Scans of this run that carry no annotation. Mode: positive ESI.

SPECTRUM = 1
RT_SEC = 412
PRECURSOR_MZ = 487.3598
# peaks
487.3590 100
422.1703 15
273.2245 11
183.0628 11
265.9827 11
248.0371 11
471.3167 11
176.0541 11
215.0844 10
324.0917 9
137.0566 9
290.0064 9
306.0337 9
393.7487 9

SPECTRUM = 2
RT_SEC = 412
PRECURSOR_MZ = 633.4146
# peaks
633.4161 100
185.8931 49
299.9053 44
495.1335 44
496.8533 41
259.0847 39
280.8337 38
372.8297 38
343.1275 36
353.1905 36
601.4384 35
176.1413 34
243.9415 34
227.1286 31

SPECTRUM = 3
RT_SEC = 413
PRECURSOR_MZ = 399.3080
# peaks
399.3068 100
99.0450 11
104.9562 9
256.8407 9
270.2487 9
311.2999 9
283.2641 8
357.1419 8
184.9960 7
171.9950 7
123.1120 7
379.3413 7
188.0186 6
370.1905 6

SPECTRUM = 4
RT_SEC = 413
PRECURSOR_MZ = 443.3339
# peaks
443.3318 100
123.1209 15
134.9976 15
380.9984 14
314.2779 14
187.1490 13
149.0253 13
416.9155 13
298.6830 12
312.3051 10
369.2796 10
325.3040 10
340.7358 9
385.2096 9

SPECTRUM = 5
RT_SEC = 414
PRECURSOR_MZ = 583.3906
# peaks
583.3884 100
171.0983 51
128.9592 37
435.2792 36
546.9041 36
228.9561 35
311.2859 34
295.8280 31
374.2993 30
581.3189 29
581.3549 29
384.8972 27
581.8806 27
226.9408 25

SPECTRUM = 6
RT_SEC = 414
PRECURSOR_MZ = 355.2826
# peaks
164.1488 100
134.9699 89
314.1968 83
353.3531 80
107.9709 76
285.1698 74
201.1152 72
317.3197 67
133.0667 65
317.9795 57
207.1092 56
225.2011 52
311.1560 48
248.9848 22

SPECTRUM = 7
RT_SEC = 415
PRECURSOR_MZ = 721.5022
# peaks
721.5090 100
403.2006 90
280.1571 80
432.3112 75
130.9947 66
158.9704 65
129.9897 63
685.4232 58
381.2976 56
645.5031 55
654.4133 52
483.8040 51
544.7884 51
279.0655 48

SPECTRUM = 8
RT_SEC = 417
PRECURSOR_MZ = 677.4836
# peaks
677.4782 100
481.2897 22
315.1534 21
221.0714 20
144.9305 18
128.9547 18
269.8725 18
557.4080 18
340.2105 17
353.2444 16
370.2440 16
401.9664 16
421.8963 16
566.1208 16

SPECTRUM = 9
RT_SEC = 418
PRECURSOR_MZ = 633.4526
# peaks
633.4514 100
437.2331 21
553.3602 19
629.1931 17
546.0759 16
164.9402 16
212.0130 15
365.1490 15
166.9169 15
194.7839 14
307.8610 14
320.8500 14
306.2114 14
423.1688 14

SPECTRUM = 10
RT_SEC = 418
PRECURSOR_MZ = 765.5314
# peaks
765.5313 100
762.3439 22
371.1715 15
390.4108 15
387.2240 15
359.8854 13
226.9458 12
762.7424 11
689.4255 11
740.3448 11
379.9191 10
763.9631 10
627.3323 10
762.3851 10

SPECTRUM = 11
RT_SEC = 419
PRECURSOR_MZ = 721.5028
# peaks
721.5018 100
242.8736 15
173.0984 14
719.4800 14
311.3036 14
387.1342 13
333.1480 12
690.8586 12
360.7961 12
634.0355 11
565.1321 11
615.4552 11
155.0748 10
315.9988 10

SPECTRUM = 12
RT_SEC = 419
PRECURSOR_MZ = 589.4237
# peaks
589.4295 100
183.1060 12
262.8597 12
587.5117 12
203.0874 12
551.2838 12
261.1168 11
284.3034 11
483.9662 10
372.1694 10
496.7827 10
549.2715 10
391.8005 9
115.9794 9

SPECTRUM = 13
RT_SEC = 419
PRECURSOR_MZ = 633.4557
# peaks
633.4530 100
226.9532 35
275.0108 18
427.9030 18
241.1582 18
171.1452 17
288.9196 15
598.7379 15
299.1994 14
158.9641 13
449.2424 13
296.8972 13
301.1413 13
142.9344 12

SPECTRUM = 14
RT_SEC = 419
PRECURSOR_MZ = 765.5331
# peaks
765.5318 100
427.2500 48
311.1105 46
219.0992 45
421.1734 44
322.8642 41
198.9562 40
226.9549 40
133.0828 39
329.7672 39
716.7142 38
311.2931 37
481.3076 36
387.8315 35

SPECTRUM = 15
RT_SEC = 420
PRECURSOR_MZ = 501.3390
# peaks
501.3383 100
185.0476 26
184.8879 25
305.1850 24
157.0839 20
107.9668 19
179.0591 18
237.0067 18
445.3445 17
355.7930 17
435.1715 16
499.3591 16
395.8530 13
351.2574 12

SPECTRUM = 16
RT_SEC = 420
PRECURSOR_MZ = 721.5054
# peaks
721.5089 100
226.9485 17
269.8759 17
107.0835 16
143.0700 15
301.1441 14
336.9111 14
360.3500 14
719.4072 14
355.2037 14
358.1657 12
717.0443 12
194.9506 12
583.4709 12

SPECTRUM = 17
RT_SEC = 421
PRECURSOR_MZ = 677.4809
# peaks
677.4805 100
338.1580 9
675.4809 8
533.8525 8
326.8423 8
352.8556 7
631.4669 7
232.9123 7
227.1348 7
385.1769 7
184.8899 6
562.9717 6
609.9912 6
252.8817 6

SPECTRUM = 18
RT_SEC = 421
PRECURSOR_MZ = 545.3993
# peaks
545.3979 100
150.9754 14
516.2808 13
190.0436 12
193.0461 12
237.1107 12
343.2166 11
543.3492 11
221.1603 10
298.9755 10
293.1332 9
263.2340 9
230.0597 9
453.3011 8

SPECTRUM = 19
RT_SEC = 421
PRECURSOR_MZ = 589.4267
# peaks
589.4305 100
585.8771 24
372.1845 23
262.1888 19
331.2904 19
202.1666 18
299.2784 18
515.3450 18
496.1528 17
362.8176 17
501.2553 17
587.4150 16
247.9400 16
258.8990 16

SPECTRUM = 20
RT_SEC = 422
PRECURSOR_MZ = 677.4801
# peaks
677.4787 100
621.6971 19
485.0569 19
239.1286 15
385.1812 15
675.4758 14
674.7260 14
184.8893 14
446.7904 14
320.8644 13
284.8474 13
642.4324 13
200.8613 12
584.7698 12

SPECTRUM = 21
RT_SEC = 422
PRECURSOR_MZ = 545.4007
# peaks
545.3982 100
149.9427 21
212.1725 21
283.2572 18
542.6351 17
422.1255 16
123.1143 16
146.0301 15
134.9977 14
543.1545 14
541.6526 14
216.9215 13
458.3281 12
292.2105 11

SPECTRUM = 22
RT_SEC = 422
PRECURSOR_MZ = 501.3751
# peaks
501.3777 100
388.8080 17
494.7972 16
169.0892 15
457.2337 14
237.1016 13
413.3511 13
184.8905 11
463.1943 10
373.3874 10
305.1501 8
305.8703 7
305.6719 6
443.7958 6

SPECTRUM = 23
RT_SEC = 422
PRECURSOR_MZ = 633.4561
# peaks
633.4557 100
228.9863 10
427.6682 10
591.3821 9
601.3802 9
256.2574 9
299.2028 8
407.2513 8
612.0429 8
104.9868 8
274.8424 8
595.5860 8
144.9426 7
588.3658 7

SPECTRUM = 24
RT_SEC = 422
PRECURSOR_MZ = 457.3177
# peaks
457.3158 100
121.0712 42
401.1611 42
410.1847 41
136.0821 38
345.1146 38
161.0955 36
413.2742 33
198.2185 28
436.0479 20

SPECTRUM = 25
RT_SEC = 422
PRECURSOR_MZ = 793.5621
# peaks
793.5554 100
714.6906 58
222.1678 47
371.1448 46
343.2278 44
128.9548 43
566.3344 43
507.4371 42
594.8819 42
158.0983 41
254.0668 41
227.9484 40
385.1824 39
326.2453 38

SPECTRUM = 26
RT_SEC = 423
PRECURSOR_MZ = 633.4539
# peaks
633.4536 100
546.0250 6
552.7147 6
304.9729 5
301.1339 5
478.0557 5
349.1679 5
472.3114 5
515.7927 5
589.3947 5
627.2828 5
302.1398 5
422.3301 5
631.4534 5

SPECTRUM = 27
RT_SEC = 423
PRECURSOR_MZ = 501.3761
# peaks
501.3772 100
226.9742 20
436.1893 17
305.1363 16
123.0436 14
145.0744 14
451.2146 14
405.2096 14
223.8740 12
299.1925 11
348.0456 11
230.9785 11
386.0032 11
465.4116 11

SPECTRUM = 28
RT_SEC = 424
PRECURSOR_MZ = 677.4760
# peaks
677.4852 100
163.1152 21
349.1344 16
353.2971 16
354.2742 14
226.9639 13
231.0874 13
506.2812 13
430.8600 12
279.0423 11
313.2592 11
226.9399 11
240.1146 11
385.1629 10

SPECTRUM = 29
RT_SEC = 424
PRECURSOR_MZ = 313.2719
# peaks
135.0429 100
161.0956 42
184.0931 40
240.1208 38
230.8847 37
190.0999 5

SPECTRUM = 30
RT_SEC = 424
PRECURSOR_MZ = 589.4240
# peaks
589.4272 100
193.0683 8
235.9048 8
556.3611 8
586.4122 7
313.1957 7
300.2055 7
587.1210 7
295.2465 6
407.4121 6
531.3998 6
370.8458 6
555.3663 6
302.8875 6

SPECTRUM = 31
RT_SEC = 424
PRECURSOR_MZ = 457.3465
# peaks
457.3520 100
147.9993 34
263.0372 31
184.8852 30
176.8739 26
383.3098 26
195.9106 25
261.1490 25
343.3274 24
156.9866 23
145.0624 21
216.9245 21
371.1525 19
185.8933 16

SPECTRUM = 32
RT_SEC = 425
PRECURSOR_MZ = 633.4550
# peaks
633.4584 100
226.9569 36
631.0168 24
158.9578 23
600.3897 23
327.0979 21
481.5040 19
128.9548 19
562.3580 19
320.1553 18
184.8878 17
274.0807 17
301.1372 17
630.3970 17

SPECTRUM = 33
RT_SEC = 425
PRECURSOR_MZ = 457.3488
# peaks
457.3487 100
184.8851 22
371.1440 17
177.0221 13
148.9451 12
212.2131 12
398.2006 12
218.1897 11
182.8986 11
335.4113 11
455.3205 10
402.3898 9
383.1849 8
297.2813 6

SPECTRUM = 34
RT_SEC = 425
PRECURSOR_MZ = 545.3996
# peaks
545.4035 100
542.6119 18
341.6587 16
342.2623 15
511.3227 14
268.2240 13
339.8731 12
242.8735 12
435.0634 12
230.9996 12
184.8905 11
189.1091 11
489.5515 11
538.2071 11

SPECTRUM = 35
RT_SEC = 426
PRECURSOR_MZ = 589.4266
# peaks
589.4263 100
184.8932 13
185.8905 10
261.1263 10
555.8586 8
457.3655 7
371.1584 7
573.8284 7
269.8628 7
484.4476 7
511.3901 6
587.3954 6
490.8867 6
381.2859 6

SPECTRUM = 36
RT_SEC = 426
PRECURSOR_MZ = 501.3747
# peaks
501.3758 100
229.0796 19
149.0641 17
253.2584 15
494.2527 15
137.1032 14
240.8892 14
269.7418 14
398.1568 13
200.0356 12
320.0271 12
460.3884 12
252.8943 12
229.1519 11

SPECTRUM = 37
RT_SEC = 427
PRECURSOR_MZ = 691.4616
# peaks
691.4648 100
688.4434 44
156.9841 38
353.2632 32
354.7837 32
241.1426 30
664.4255 29
689.9437 28
348.1122 28
183.0601 26
184.8851 26
357.1532 26
462.1752 25
468.8571 25

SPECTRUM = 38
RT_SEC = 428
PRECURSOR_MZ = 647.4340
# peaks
647.4376 100
346.7843 25
374.9001 24
322.3419 23
185.8931 21
285.8523 21
367.2094 21
189.0269 21
371.1560 21
583.8840 21
631.8516 21
184.8931 20
308.9444 20
588.4184 20

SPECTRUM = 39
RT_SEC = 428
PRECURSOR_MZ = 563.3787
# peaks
563.3763 100
158.9728 43
226.9517 23
213.1679 21
233.0732 19
242.8423 19
527.8586 19
560.4429 18
427.2564 17
561.3969 16
503.3426 16
519.2332 16
325.2751 15
337.1703 14

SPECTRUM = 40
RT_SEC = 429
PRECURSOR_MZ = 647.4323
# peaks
647.4349 100
294.8973 52
325.8963 46
288.9226 44
156.0104 43
112.9597 42
313.0544 42
216.8480 38
155.0671 37
325.2715 36
292.8944 36
206.1106 34
303.8300 33
595.3231 33

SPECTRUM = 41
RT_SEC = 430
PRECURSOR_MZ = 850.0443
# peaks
371.1597 100
808.0088 93
243.9476 90
133.0918 69
603.0988 68
226.9629 66
411.9436 66
778.5603 66
134.9998 65
128.9569 63
225.1382 63
676.0235 63
846.5647 60
325.2032 57

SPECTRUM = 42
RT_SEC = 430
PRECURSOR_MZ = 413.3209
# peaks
413.3230 100
293.8286 31
397.4103 26
366.4051 23
395.3221 18
153.0489 15
355.1660 15
252.9828 14
402.7010 14
354.8997 12
223.0556 12
372.1766 12
373.1602 12
199.0767 7

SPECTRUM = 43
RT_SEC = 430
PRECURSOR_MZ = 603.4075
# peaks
603.4084 100
309.9738 26
292.2375 25
557.3797 23
255.1464 23
377.2314 22
193.1732 20
332.8171 19
175.9564 19
558.3904 19
601.4454 19
374.2876 18
601.4871 18
346.7839 18

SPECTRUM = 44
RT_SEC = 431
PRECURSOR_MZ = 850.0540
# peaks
808.0046 100
522.6130 28
232.9213 24
275.2019 23
129.9828 22
278.7961 21
277.9227 20
483.7774 20
447.9351 18
780.5055 18
112.9766 18
214.9617 18
285.1360 18
431.9303 18

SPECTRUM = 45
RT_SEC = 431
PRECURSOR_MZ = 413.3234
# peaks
413.3237 100
308.7697 9
135.0485 8
297.2710 7
205.1318 7
186.1456 6
224.7682 6
158.9904 6
398.4349 6
343.1503 6
241.2199 6
326.3675 5
371.1677 5
196.9203 5

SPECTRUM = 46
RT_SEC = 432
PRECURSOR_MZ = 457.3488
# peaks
457.3531 100
242.8610 11
255.9643 10
296.1739 10
291.2993 8
178.8992 8
236.9789 7
347.1660 7
423.2548 7
310.3841 7
219.8657 6
439.1997 5
434.2998 4
359.9609 4

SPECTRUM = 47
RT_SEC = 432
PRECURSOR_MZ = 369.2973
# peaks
369.3002 100
111.0828 21
230.8665 19
364.7574 18
324.3156 18
155.0598 17
105.0684 17
163.9500 17
112.9958 16
174.9046 15
177.0962 14
196.1112 12
242.9820 10
250.1040 9

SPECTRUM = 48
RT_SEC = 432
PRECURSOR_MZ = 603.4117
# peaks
603.4089 100
98.1083 43
156.9566 42
418.7056 38
601.6680 38
385.2917 37
253.8479 36
342.7890 36
599.8972 36
492.9129 35
503.3116 35
108.1302 33
265.9763 32
250.2016 32

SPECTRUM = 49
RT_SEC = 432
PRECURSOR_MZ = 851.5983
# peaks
851.5994 100
808.0048 47
212.0043 24
419.2800 24
296.8524 22
132.0972 20
226.9488 20
413.3550 20
414.9509 18
809.0292 17
395.1443 17
562.3815 17
513.2822 16
770.7723 16

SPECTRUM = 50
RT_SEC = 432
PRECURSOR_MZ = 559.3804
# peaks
559.3823 100
469.5685 20
350.6868 17
275.0602 16
172.9229 16
255.9388 15
289.8980 15
109.1031 14
267.1038 14
534.9475 14
297.2401 14
410.7491 13
323.9521 12
391.1899 11

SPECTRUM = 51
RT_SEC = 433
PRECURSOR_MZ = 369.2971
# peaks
369.2982 100
162.1455 42
283.2672 41
357.2397 35
263.1436 30
362.9048 25
285.2269 20
367.2269 19
285.9332 16
323.2217 15
193.1291 14

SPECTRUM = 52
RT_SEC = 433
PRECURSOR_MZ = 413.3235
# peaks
413.3246 100
153.0514 15
300.2398 13
207.1751 13
411.2697 13
298.3735 13
366.4137 12
251.0272 12
348.7996 10
371.1600 10
284.1154 10
158.9704 9
367.4405 9
224.9324 8

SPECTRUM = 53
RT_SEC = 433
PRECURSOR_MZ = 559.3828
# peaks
557.3096 100
215.0582 73
125.0965 71
142.9346 65
250.1859 63
373.3220 59
271.1559 56
184.8959 54
331.1926 54
487.4312 54
128.0725 51
292.7993 51
540.4951 51
441.3170 41

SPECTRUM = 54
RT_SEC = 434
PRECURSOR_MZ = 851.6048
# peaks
851.6064 100
807.9894 28
505.3364 25
277.0575 17
156.0404 15
256.9715 15
596.3778 15
316.1720 15
557.9723 15
649.9962 14
203.0703 13
340.8461 12
497.2085 12
695.9840 12

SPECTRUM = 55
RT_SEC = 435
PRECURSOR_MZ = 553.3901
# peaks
313.1792 100
551.6268 36
551.8162 33
133.0873 32
469.2664 30
135.0022 29
166.0694 29
288.0844 26
348.9742 26
151.0658 25
321.9311 25
270.2814 24
553.3867 24
413.9418 24

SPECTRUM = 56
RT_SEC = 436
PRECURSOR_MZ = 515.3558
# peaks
515.3561 100
491.2879 23
175.9485 23
123.0789 20
158.9678 20
411.2291 20
244.8563 16
478.7649 16
185.8958 16
347.2660 15
298.8136 15
513.3542 13
351.1974 12
383.2003 11

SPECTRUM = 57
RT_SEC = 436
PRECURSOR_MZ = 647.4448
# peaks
647.4355 100
197.0711 75
153.0514 65
107.9688 64
117.0750 64
226.9539 64
273.3034 59
287.8344 59
370.8915 59
626.8387 58
507.1768 57
214.1134 54
267.1004 51
269.8725 48

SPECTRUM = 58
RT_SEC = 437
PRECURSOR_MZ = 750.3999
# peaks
709.3804 100
710.3620 30
693.3502 25
359.8626 24
693.3159 23
432.8781 22
380.0199 21
420.3075 21
448.1753 20
609.3815 20
226.9517 19
711.3871 19
219.2080 19
672.5972 19

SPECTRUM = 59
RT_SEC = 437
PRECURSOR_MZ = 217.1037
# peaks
117.8257 100
172.1073 56
138.9506 55
187.1219 23
158.7697 8

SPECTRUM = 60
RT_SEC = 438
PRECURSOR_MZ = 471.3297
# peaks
471.3352 100
172.1096 44
275.1725 37
184.8878 36
264.0646 34
359.9157 31
116.0487 30
158.9654 29
435.2960 29
173.1193 26
308.1021 26
427.2238 23
469.3810 23
152.9998 22

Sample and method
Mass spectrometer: maXis
Preparation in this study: Compounds diluted from 10 mM DMSO stock to 10 µM in methanol; Kinetex C18 column, 7 min water-acetonitrile gradient with 0.1% formic acid; maXis qTOF, positive ESI, data-dependent MS/MS.
Study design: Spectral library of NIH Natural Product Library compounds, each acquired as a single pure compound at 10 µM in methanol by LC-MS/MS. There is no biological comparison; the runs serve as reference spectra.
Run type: standard
Material: natural product library compound MLS000697730
Method: Bruker maXis qTOF, positive ESI, C18 reversed phase LC-MS/MS
Study: NIH Natural Products Library
